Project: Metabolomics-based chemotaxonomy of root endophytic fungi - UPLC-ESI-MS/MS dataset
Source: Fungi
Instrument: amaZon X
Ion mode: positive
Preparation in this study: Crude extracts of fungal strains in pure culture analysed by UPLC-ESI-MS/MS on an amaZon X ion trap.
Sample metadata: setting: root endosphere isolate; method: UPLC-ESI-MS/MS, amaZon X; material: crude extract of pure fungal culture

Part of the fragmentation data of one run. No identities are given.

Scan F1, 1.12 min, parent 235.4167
131.1144 : 16.8
147.1124 : 39.5
151.0876 : 13.3
157.0834 : 37.9
159.1191 : 92.8
175.0770 : 70.6
176.0911 : 44.8
185.0501 : 37.9
189.1133 : 100.0
191.1180 : 80.1
193.1048 : 25.9
203.0291 : 51.7
207.0661 : 24.0
217.0494 : 15.5

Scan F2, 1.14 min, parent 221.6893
106.1155 : 17.6
133.1777 : 10.3
147.1232 : 33.7
161.1823 : 36.7
164.0222 : 12.8
169.9593 : 17.2
173.0844 : 27.9
180.1157 : 11.2
193.0982 : 34.6
198.9058 : 19.0
202.1449 : 13.1
203.1284 : 100.0
203.8966 : 13.3
205.1483 : 12.1

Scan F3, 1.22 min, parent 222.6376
107.0844 : 9.4
109.0735 : 11.3
111.0728 : 45.8
132.9903 : 9.4
136.9297 : 7.9
137.1151 : 10.3
145.1269 : 9.9
176.9487 : 23.5
179.1315 : 52.6
181.0576 : 63.9
190.8415 : 12.3
193.0937 : 17.2
203.1168 : 100.0
205.1414 : 29.0

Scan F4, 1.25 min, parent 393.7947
199.0606 : 12.8
211.0657 : 7.2
251.1161 : 14.2
253.1666 : 7.0
267.1355 : 16.0
268.1266 : 100.0
269.1348 : 40.7
283.1584 : 7.9
309.0894 : 6.6
311.2244 : 9.9
335.1934 : 13.7
375.3584 : 9.3
376.2553 : 12.4
377.2719 : 6.7

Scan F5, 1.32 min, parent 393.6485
157.0371 : 6.5
225.1089 : 9.8
251.1071 : 9.1
259.0184 : 6.8
265.1857 : 6.9
267.1787 : 30.4
268.1285 : 100.0
269.1019 : 50.6
283.2050 : 10.0
309.1358 : 7.4
335.1922 : 16.1
375.1148 : 7.6
376.1687 : 9.5
377.2797 : 10.2

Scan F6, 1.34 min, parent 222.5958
111.0804 : 48.8
119.0366 : 13.8
137.0371 : 20.2
147.1347 : 13.4
151.0952 : 8.4
153.0842 : 14.3
165.1578 : 14.1
174.9283 : 13.0
181.0830 : 55.1
191.0468 : 8.4
192.9673 : 20.7
203.1164 : 100.0
203.2520 : 28.0
205.0677 : 59.8

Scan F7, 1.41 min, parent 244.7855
105.9593 : 41.8
120.0948 : 100.0
166.0218 : 24.4
171.1779 : 36.7
183.0589 : 47.8
186.1655 : 82.0
201.0881 : 61.7
215.0075 : 62.4
215.2374 : 48.7
215.8655 : 23.9
217.1686 : 64.1
225.0363 : 66.7
226.0443 : 38.6
227.1529 : 49.0

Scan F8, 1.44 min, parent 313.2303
123.1415 : 57.7
151.1974 : 71.1
157.0218 : 55.4
177.1338 : 69.9
221.1804 : 50.4
240.1897 : 56.3
253.1336 : 97.6
257.1984 : 100.0
293.3129 : 94.2
294.0598 : 82.6
294.9728 : 88.8
296.1169 : 99.3
299.1780 : 70.3
299.8030 : 51.1

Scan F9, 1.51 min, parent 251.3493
131.0853 : 28.9
139.1226 : 81.6
141.0594 : 56.6
145.0447 : 28.9
168.0196 : 33.8
181.0566 : 42.9
191.0540 : 34.4
201.0237 : 43.2
205.0492 : 29.7
209.0529 : 63.9
209.1943 : 34.3
219.0609 : 55.7
232.0693 : 30.5
233.0841 : 100.0

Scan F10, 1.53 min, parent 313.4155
109.1397 : 43.3
135.0192 : 27.0
226.9792 : 29.3
237.1050 : 33.9
239.7743 : 24.1
252.1089 : 25.1
257.2146 : 64.4
258.1787 : 28.5
277.1012 : 71.3
279.2550 : 25.1
281.7096 : 31.1
293.9539 : 29.3
295.2793 : 92.5
297.2038 : 100.0

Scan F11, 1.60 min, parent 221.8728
109.0570 : 19.6
111.0874 : 23.1
135.1749 : 16.5
147.0240 : 10.6
149.1153 : 14.9
161.1127 : 15.1
164.9824 : 13.5
171.0218 : 13.2
175.0613 : 30.4
177.0758 : 19.6
181.0298 : 51.4
201.9329 : 21.0
203.1267 : 100.0
203.8804 : 25.3

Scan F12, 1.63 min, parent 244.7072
120.0128 : 12.5
121.0849 : 22.2
133.0844 : 11.2
172.9629 : 12.9
181.1599 : 8.2
186.0735 : 39.9
197.0659 : 28.5
199.0222 : 9.2
201.0216 : 19.7
209.1466 : 18.6
215.0288 : 100.0
217.1476 : 13.9
225.0338 : 10.8
227.0764 : 28.2
